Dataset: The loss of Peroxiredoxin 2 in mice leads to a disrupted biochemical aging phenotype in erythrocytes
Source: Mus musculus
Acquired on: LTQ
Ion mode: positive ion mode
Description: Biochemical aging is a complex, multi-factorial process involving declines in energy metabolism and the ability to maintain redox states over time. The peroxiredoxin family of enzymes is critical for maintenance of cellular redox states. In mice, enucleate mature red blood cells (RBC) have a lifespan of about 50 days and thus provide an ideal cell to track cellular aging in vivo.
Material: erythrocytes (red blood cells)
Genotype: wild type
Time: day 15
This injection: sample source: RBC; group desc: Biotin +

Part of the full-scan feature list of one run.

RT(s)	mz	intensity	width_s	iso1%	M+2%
177	266.1	3.4e4	2	-	-
177	268.1	2.8e4	3	-	-
177	304.1	2.6e4	2	-	-
177	412.6	2.4e4	4	-	-
177	374.9	2.1e4	2	-	-
177	305.6	2.0e4	2	-	-
177	352.0	1.9e4	3	35	-
177	377.8	1.8e4	2	-	-
177	376.9	1.6e4	2	-	-
177	387.3	1.2e4	3	-	-
177	455.1	1.2e4	2	-	-
178	439.3	1.5e4	4	-	-
178	385.3	1.4e4	4	-	-
178	277.1	1.3e4	5	-	-
179	214.1	8.1e4	2	-	-
179	432.2	7.6e4	2	24	-
179	219.1	4.3e4	2	-	-
179	216.1	2.7e4	4	-	-
179	232.1	2.4e4	6	-	-
179	142.1	7.0e4	2	-	-
179	213.0	4.0e4	2	-	-
179	299.2	1.6e4	3	-	-
180	446.2	8.4e4	2	29	5
180	411.2	6.8e4	5	-	-
180	143.1	3.3e4	24	-	-
180	354.2	2.4e4	5	35	-
180	409.1	2.1e4	15	-	-
180	336.8	1.2e4	8	-	-
180	294.2	1.2e4	2	-	-
180	195.1	8.6e4	15	-	-
180	155.1	2.4e4	47	-	-
180	453.6	2.0e4	3	-	-
180	451.3	1.4e4	2	20	-
180	238.1	1.1e4	3	-	-
181	121.1	3.1e4	12	-	-
181	280.1	3.0e4	2	-	-
181	115.2	1.9e4	13	-	-
181	313.0	1.8e4	9	-	-
181	805.7	1.5e4	3	-	-
181	329.1	1.4e4	4	-	-
181	360.3	1.2e4	3	-	-
181	252.1	1.1e4	7	-	-
181	359.3	1.5e4	3	-	-
181	320.2	1.1e4	3	-	-
181	806.4	9.9e3	6	-	-
182	132.2	1.4e4	47	-	-
182	810.9	2.4e4	6	36	-
183	113.2	1.3e4	12	-	-
183	242.1	1.4e4	11	-	-
184	408.6	1.4e4	3	-	-
184	117.2	1.1e4	36	-	-
184	805.9	1.0e4	3	-	-
185	346.2	1.7e4	3	-	-
185	348.2	1.1e4	3	-	-
186	104.2	3.9e4	6	-	-
186	347.2	1.1e4	3	-	-
186	270.1	1.1e4	8	-	-
186	431.2	9.9e3	2	-	-
186	561.1	4.1e4	3	35	-
186	416.2	2.1e4	2	-	-
186	390.6	1.5e4	3	-	-
186	233.2	1.6e4	11	-	-
186	563.2	1.6e4	4	44	20
186	317.3	1.0e4	2	-	-
187	476.3	5.2e4	2	29	6
188	490.3	6.4e4	2	21	6
188	411.2	4.5e4	6	-	-
188	160.2	2.2e4	25	-	-
188	495.4	1.3e4	2	-	-
188	411.5	5.8e4	9	-	-
188	210.0	5.3e4	16	-	-
188	209.1	3.0e4	34	-	-
188	227.0	3.0e4	3	-	-
188	251.1	1.9e4	13	-	-
188	222.1	1.3e4	12	-	-
188	412.0	3.8e4	6	-	-
188	194.1	3.2e4	46	-	-
188	504.3	1.2e4	2	34	-
189	453.9	1.5e4	4	-	-
189	250.1	1.1e4	3	-	-
189	316.1	1.0e4	5	-	-
190	561.1	2.5e4	2	25	-
190	448.5	1.9e4	2	-	-
190	344.8	1.2e4	2	-	-
190	255.1	4.2e4	2	-	-
190	450.7	3.4e4	2	29	-
190	348.1	2.8e4	2	26	-
190	470.8	2.7e4	2	18	-
190	325.3	2.7e4	32	-	-
190	262.0	2.0e4	4	-	-
190	277.0	2.0e4	2	-	-
190	350.6	1.7e4	2	-	-
190	627.0	1.5e4	4	-	-
190	156.2	1.4e4	9	-	-
190	336.7	1.4e4	4	-	-
190	319.2	1.3e4	4	-	-
191	276.0	6.2e4	2	-	-
191	359.2	3.2e4	2	-	-
191	627.8	2.9e4	2	30	-
191	360.2	2.9e4	2	39	22
